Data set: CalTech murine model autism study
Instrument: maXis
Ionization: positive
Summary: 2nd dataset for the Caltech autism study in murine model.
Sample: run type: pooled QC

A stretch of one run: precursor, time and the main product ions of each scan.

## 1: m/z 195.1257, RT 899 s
MAJOR	110.977 / 128.989 / 132.958 / 133.082 / 140.951 / 142.969 / 155.972 / 164.987 / 173.982 / 192.977

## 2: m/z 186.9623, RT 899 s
MAJOR	114.968 / 116.970 / 117.978 / 118.941 / 128.951 / 136.952 / 145.932 / 153.952 / 163.939 / 181.950

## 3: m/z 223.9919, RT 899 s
MAJOR	97.968 / 113.963 / 131.973 / 141.959 / 142.957 / 157.973 / 159.969 / 161.968 / 177.979 / 182.985

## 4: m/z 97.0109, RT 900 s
MAJOR	87.004
MINOR	86.006 / 90.948

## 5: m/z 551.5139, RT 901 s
MAJOR	115.957 / 133.969 / 526.995 / 527.492 / 527.992 / 538.501 / 539.000 / 539.504
MINOR	526.496 / 548.504
